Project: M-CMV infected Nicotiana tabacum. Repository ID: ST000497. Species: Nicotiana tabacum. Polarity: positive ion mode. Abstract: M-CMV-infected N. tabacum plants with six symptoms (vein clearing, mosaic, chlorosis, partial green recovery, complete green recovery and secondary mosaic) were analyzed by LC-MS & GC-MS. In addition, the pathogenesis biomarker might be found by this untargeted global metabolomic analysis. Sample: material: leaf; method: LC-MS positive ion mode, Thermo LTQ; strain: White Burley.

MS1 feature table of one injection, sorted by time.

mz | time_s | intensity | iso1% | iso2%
450.3 | 293 | 4.1e4 | - | -
455.4 | 293 | 2.1e4 | 38 | -
363.5 | 293 | 2.1e4 | - | -
137.0 | 293 | 2.1e4 | - | -
609.3 | 293 | 1.9e4 | - | -
258.1 | 293 | 1.6e4 | - | -
252.1 | 293 | 1.5e4 | - | -
250.2 | 293 | 4.6e4 | - | -
445.3 | 293 | 3.0e4 | - | -
509.5 | 293 | 2.8e4 | - | -
344.2 | 293 | 2.8e4 | - | -
329.2 | 293 | 2.3e4 | - | -
195.2 | 293 | 3.8e4 | - | -
350.6 | 293 | 2.8e4 | - | -
251.2 | 293 | 1.5e4 | - | -
542.4 | 293 | 1.4e4 | - | -
519.5 | 294 | 1.4e4 | - | -
428.5 | 294 | 1.4e4 | - | -
331.3 | 294 | 6.0e4 | - | -
731.6 | 294 | 3.5e4 | - | -
332.3 | 294 | 3.3e4 | - | -
368.2 | 294 | 3.2e4 | - | -
396.3 | 294 | 2.5e4 | - | -
367.3 | 294 | 2.2e4 | - | -
219.2 | 294 | 2.0e4 | - | -
523.1 | 294 | 1.9e4 | - | -
521.6 | 294 | 1.9e4 | - | -
587.3 | 294 | 1.7e4 | - | -
397.5 | 294 | 1.6e4 | - | -
579.5 | 294 | 1.4e4 | - | -
449.5 | 294 | 1.4e4 | - | -
384.2 | 295 | 2.2e4 | - | -
618.7 | 295 | 1.5e4 | - | -
573.6 | 295 | 1.5e4 | - | -
322.1 | 295 | 3.5e4 | - | -
247.1 | 295 | 2.1e4 | - | -
818.2 | 295 | 1.9e4 | - | -
616.1 | 295 | 1.7e4 | - | -
531.6 | 295 | 1.7e4 | - | -
340.2 | 296 | 6.2e4 | - | -
